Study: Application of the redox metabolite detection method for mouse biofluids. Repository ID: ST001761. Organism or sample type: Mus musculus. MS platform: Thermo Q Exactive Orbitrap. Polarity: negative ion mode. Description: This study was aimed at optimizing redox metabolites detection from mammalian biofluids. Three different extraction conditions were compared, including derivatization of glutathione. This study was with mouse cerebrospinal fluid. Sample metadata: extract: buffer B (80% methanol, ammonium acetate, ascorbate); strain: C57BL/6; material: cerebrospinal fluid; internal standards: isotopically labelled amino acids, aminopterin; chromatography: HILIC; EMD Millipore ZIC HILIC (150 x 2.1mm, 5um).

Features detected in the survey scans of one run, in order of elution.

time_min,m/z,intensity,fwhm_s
13.16,86.025,2.1e4,64
13.16,201.113,2.0e4,57
13.19,178.095,2.5e4,22
13.19,233.191,1.9e4,9
13.19,116.072,1.9e4,13
13.23,350.037,2.9e4,15
13.23,117.056,2.2e4,96
13.27,180.958,8.9e4,323
13.27,134.047,3.0e4,22
13.30,262.908,1.0e5,338
13.30,312.172,3.5e4,16
13.30,350.870,2.9e4,30
13.30,292.891,2.8e4,62
13.30,278.881,2.2e4,5
13.30,196.011,1.7e4,11
13.34,286.922,2.2e4,11
13.34,257.925,2.2e4,22
13.34,153.092,1.8e4,9
13.34,225.186,1.7e4,10
13.34,236.174,1.7e4,11
13.38,88.004,9.3e4,283
13.38,146.966,2.3e4,59
13.41,246.930,7.7e4,214
13.41,93.019,2.8e4,39
13.41,310.902,2.4e4,46
13.41,126.020,2.4e4,31
13.41,125.036,2.4e4,9
13.41,127.999,1.9e4,22
13.45,235.904,1.8e4,9
13.45,209.009,1.8e4,13
13.45,188.020,1.7e4,22
13.49,276.932,3.6e4,40
13.49,169.087,3.5e4,20
13.49,234.932,1.9e4,11
13.51,279.053,4.0e4,5
13.52,310.878,4.5e4,42
13.52,179.989,2.3e4,22
13.52,153.031,2.2e4,15
13.52,346.878,2.2e4,19
13.52,111.045,2.1e4,74
13.52,105.056,1.9e4,18
13.52,207.139,1.9e4,31
13.52,166.066,1.8e4,81
13.52,221.155,1.7e4,18
13.52,97.029,1.7e4,20
13.56,94.993,1.0e5,20
13.56,297.153,6.7e4,34
13.56,194.940,4.1e4,151
13.56,394.851,4.0e4,10
13.56,312.902,2.5e4,10
13.56,152.989,2.0e4,90
13.59,173.958,9.1e4,199
13.59,256.891,3.6e4,74
13.59,155.947,3.0e4,114
13.59,294.180,2.8e4,38
13.59,169.098,2.5e4,184
13.59,234.922,1.9e4,15
13.59,235.905,1.9e4,8
13.63,344.854,2.8e4,7
13.63,227.071,2.4e4,29
13.63,196.936,2.0e4,33
13.63,74.025,2.0e4,18
13.63,170.997,1.9e4,63
13.67,279.053,4.3e4,4
13.67,176.028,2.4e4,11
13.67,165.997,2.0e4,63
13.67,125.024,1.8e4,11
13.70,450.817,2.0e4,7
13.70,163.113,1.8e4,22
13.70,190.919,1.8e4,11
13.74,400.869,3.2e4,40
13.78,185.009,5.9e4,7
13.78,306.985,5.0e4,7
13.78,326.188,4.0e4,79
13.78,257.982,3.0e4,7
13.78,220.008,2.5e4,7
13.78,352.894,2.3e4,13
13.78,132.868,2.2e4,31
13.78,434.843,1.8e4,13
13.80,364.991,1.9e4,5
13.81,296.883,2.6e4,4
13.81,288.887,2.4e4,20
13.81,133.014,2.1e4,24
13.85,125.036,2.5e4,18
13.89,96.977,7.8e4,9
13.89,93.019,3.0e4,12
13.89,134.047,2.9e4,10
13.89,211.134,2.3e4,34
13.89,332.897,1.8e4,13
13.89,172.917,1.7e4,15
13.92,137.941,1.9e4,11
13.92,123.009,1.7e4,64
13.96,414.846,2.7e4,5
13.96,156.955,2.3e4,98
14.00,227.020,3.7e4,39
14.00,260.929,2.7e4,4
14.00,150.938,1.8e4,8
14.00,227.129,1.7e4,10
14.00,167.038,1.7e4,13
14.02,125.024,2.3e4,20
14.02,239.020,2.1e4,5
14.05,279.053,1.1e5,3
14.05,185.009,8.3e4,6
14.05,114.020,7.5e4,6
14.05,187.025,5.9e4,10
14.05,257.982,3.0e4,3
14.05,143.035,2.8e4,28
14.05,364.992,1.8e4,3
14.05,223.134,1.7e4,5
14.07,93.019,3.2e4,20
14.07,112.999,2.1e4,65
14.07,179.989,1.8e4,11
14.10,125.061,1.9e4,16
14.10,212.075,1.8e4,12
14.12,185.091,2.7e4,12
14.15,96.977,7.6e4,16
14.15,194.906,6.3e4,62
14.15,244.906,5.1e4,222
14.15,134.047,3.5e4,11
14.15,170.082,2.4e4,6
14.15,233.924,2.3e4,6
14.15,96.009,2.2e4,63
14.15,159.103,1.7e4,30
14.17,116.929,6.0e4,76
14.17,134.961,1.7e4,9
14.17,196.011,1.7e4,12
14.20,128.997,2.2e4,63
14.20,353.201,2.1e4,6
14.20,265.164,1.8e4,6
14.22,166.015,2.0e4,11
14.24,279.053,3.3e4,5
14.25,220.147,4.1e4,8
14.25,362.855,2.2e4,14
14.25,152.989,2.0e4,11
14.25,131.072,1.8e4,15
14.27,268.925,2.6e4,9
14.30,96.978,7.0e4,9
14.30,197.958,2.2e4,94
14.30,139.077,1.7e4,24
14.30,153.092,1.7e4,14
14.32,105.019,1.2e5,20
14.32,134.047,2.8e4,12
14.32,158.976,2.2e4,65
14.32,199.134,1.7e4,23
14.35,392.864,2.1e4,5
14.35,416.842,2.1e4,8
14.35,251.016,1.8e4,11
14.37,306.986,1.2e5,3
14.37,364.991,5.0e4,5
14.37,257.982,3.5e4,3
14.37,115.004,8.3e4,15
14.37,154.087,2.7e4,24
14.40,221.182,2.2e4,18
14.40,86.025,2.1e4,18
14.40,127.040,2.1e4,15
14.40,207.139,1.8e4,29
14.42,346.878,1.9e4,8
14.42,107.934,1.8e4,8
14.45,334.896,6.1e4,182
14.45,294.135,3.4e4,6
14.45,132.868,2.5e4,14
14.45,254.221,2.2e4,7
14.45,201.113,2.0e4,24
14.45,235.905,2.0e4,6
14.45,212.075,1.7e4,14
14.47,93.019,2.1e4,9
14.49,286.923,1.8e4,11
14.50,224.083,2.5e4,18
14.50,145.087,1.9e4,14
14.50,151.051,1.7e4,12
14.52,134.047,3.0e4,12
14.52,151.077,2.2e4,12
14.52,143.035,2.0e4,24
14.52,105.056,2.0e4,29
14.52,125.061,1.8e4,27
14.52,213.143,1.7e4,11
14.55,93.019,2.3e4,6
14.55,277.145,2.2e4,8
14.55,190.919,1.8e4,42
14.57,146.966,3.5e4,48
14.57,214.000,3.0e4,85
14.57,235.954,2.3e4,14
14.57,123.009,2.2e4,32
14.57,167.038,2.1e4,35
14.57,117.056,1.9e4,15
14.57,166.066,1.7e4,23
14.60,169.087,3.5e4,42
14.60,141.056,2.4e4,18
14.60,296.883,2.2e4,18
14.60,125.097,2.1e4,21
14.62,88.004,9.1e4,35
14.62,138.942,2.8e4,54
14.62,234.158,1.7e4,14
14.65,166.015,1.9e4,15
14.68,195.086,3.6e4,27
14.68,125.900,2.6e4,5
14.68,292.891,2.5e4,12
14.68,236.105,1.9e4,7
14.68,239.020,1.8e4,6
14.70,137.967,2.7e4,36
